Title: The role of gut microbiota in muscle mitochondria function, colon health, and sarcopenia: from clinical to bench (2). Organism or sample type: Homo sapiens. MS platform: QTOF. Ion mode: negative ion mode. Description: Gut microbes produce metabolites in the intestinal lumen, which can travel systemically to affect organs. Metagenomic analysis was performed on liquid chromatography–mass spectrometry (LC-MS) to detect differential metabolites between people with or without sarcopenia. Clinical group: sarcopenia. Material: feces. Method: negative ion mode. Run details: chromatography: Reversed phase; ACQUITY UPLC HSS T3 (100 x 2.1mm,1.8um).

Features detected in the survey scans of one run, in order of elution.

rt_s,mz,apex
372,158.847,3.0e2
373,129.092,8.0e2
373,552.306,4.4e2
374,249.015,8.9e2
374,403.175,6.4e2
374,347.186,4.3e2
374,159.045,4.1e2
374,569.314,8.3e2
374,393.267,7.4e2
374,517.196,7.2e2
374,541.240,7.0e2
374,579.186,6.5e2
374,401.159,4.0e2
374,588.098,3.3e2
374,327.217,3.0e2
375,559.162,7.9e2
375,931.482,4.0e2
375,204.030,5.6e2
375,411.237,4.9e2
375,359.077,3.5e2
375,607.197,3.5e2
376,299.185,9.8e2
376,455.263,4.8e2
377,520.216,9.8e2
377,493.199,6.2e2
377,413.163,2.9e2
377,465.194,2.9e2
378,183.102,5.3e2
378,139.113,4.1e2
378,409.222,2.8e2
378,220.846,4.5e2
378,315.628,4.4e2
378,257.176,3.6e2
378,119.037,3.0e2
379,341.196,7.4e2
379,518.201,9.2e2
379,477.283,4.6e2
379,363.941,3.1e2
380,455.206,1.1e3
380,529.282,5.0e2
380,210.949,4.7e2
380,255.159,3.4e2
380,415.215,7.0e2
380,555.332,3.9e2
380,119.948,3.8e2
380,224.826,3.5e2
380,103.977,3.4e2
381,203.832,4.7e2
381,241.144,4.0e2
381,243.159,3.0e2
381,223.840,6.1e2
381,529.336,4.0e2
381,437.253,2.6e2
382,415.143,6.4e2
382,241.793,3.8e2
382,268.953,3.4e2
382,258.819,3.1e2
382,567.296,4.6e2
382,377.196,3.9e2
382,201.111,2.7e2
382,413.253,2.7e2
383,485.219,4.2e2
383,517.315,1.0e3
383,463.305,7.8e2
383,211.946,6.2e2
384,373.167,4.2e2
384,281.248,3.5e2
384,297.150,3.8e2
384,463.269,3.8e2
384,153.868,3.2e2
384,395.243,3.1e2
385,343.212,2.7e2
385,179.841,2.6e2
386,467.297,5.2e2
386,158.847,3.8e2
386,217.850,3.7e2
386,263.128,5.2e2
386,397.167,5.1e2
386,365.196,4.9e2
387,409.172,8.6e2
387,483.241,6.1e2
387,449.289,3.4e2
387,110.984,3.4e2
387,371.242,3.5e2
387,411.237,3.1e2
388,551.341,4.8e2
388,334.169,4.7e2
388,981.014,2.9e2
389,195.933,7.0e2
389,257.176,3.2e2
389,435.284,4.4e2
389,363.941,4.0e2
389,315.628,3.4e2
389,529.281,3.0e2
389,589.301,2.9e2
390,554.202,7.6e2
390,441.284,6.8e2
390,407.279,5.7e2
390,517.315,3.9e2
390,329.232,8.2e2
390,491.207,4.7e2
390,515.303,3.5e2
390,172.884,3.0e2
391,222.831,4.3e2
391,539.304,3.5e2
392,565.282,9.5e2
392,509.347,3.3e2
392,173.013,4.2e2
393,385.132,1.2e3
393,523.307,4.6e2
393,367.211,3.4e2
393,557.221,3.4e2
394,771.411,6.0e2
394,494.226,5.1e2
394,569.208,3.4e2
394,460.006,6.6e2
394,413.158,5.5e2
394,197.117,4.8e2
395,401.301,6.5e2
395,404.275,5.2e2
395,265.181,1.2e3
395,377.255,4.6e2
395,523.236,3.6e2
395,421.258,3.2e2
396,325.202,8.9e2
396,515.267,5.0e2
396,295.133,4.1e2
396,369.174,5.0e2
396,395.243,2.9e2
397,485.219,8.8e2
397,394.150,3.9e2
397,527.319,3.4e2
398,484.300,7.6e2
398,449.290,5.4e2
398,457.279,3.3e2
399,399.183,6.5e2
399,363.941,3.1e2
399,520.908,3.1e2
399,218.005,2.6e2
400,485.307,4.0e2
400,554.202,3.9e2
400,153.869,3.2e2
400,389.268,4.8e2
400,315.628,2.9e2
401,465.285,7.1e2
401,405.263,6.4e2
401,255.160,5.1e2
401,308.136,3.9e2
401,435.238,2.6e2
401,500.321,8.6e2
402,443.255,7.0e2
402,470.274,5.7e2
402,481.279,3.8e2
403,243.160,9.0e2
403,485.217,3.2e2
403,119.947,3.1e2
404,317.066,6.5e2
404,552.307,5.7e2
404,483.294,4.9e2
404,421.257,3.1e2
405,110.984,4.0e2
405,200.138,3.6e2
405,259.190,5.9e2
405,529.334,4.2e2
405,172.883,3.2e2
406,297.149,6.3e2
406,520.908,2.8e2
406,498.288,6.2e2
406,397.258,4.0e2
406,515.268,3.7e2
406,467.278,3.2e2
407,450.176,1.1e3
407,463.305,7.5e2
407,387.180,5.4e2
407,521.347,3.2e2
407,477.203,1.2e3
407,504.222,8.8e2
407,479.201,4.8e2
408,301.157,1.0e3
408,377.199,5.3e2
409,417.321,8.3e2
409,511.272,8.0e2
409,563.267,4.5e2
409,513.340,3.8e2
409,229.181,2.5e2
409,467.298,7.1e2
410,554.201,3.4e2
410,425.200,6.4e2
410,145.865,3.9e2
411,391.284,6.9e2
411,183.139,4.4e2
411,391.211,3.2e2
411,257.175,3.0e2
411,539.304,5.3e2
411,222.829,3.6e2
411,220.846,3.0e2
412,357.173,1.1e3
412,293.175,7.5e2
412,198.907,5.1e2
412,308.136,3.9e2
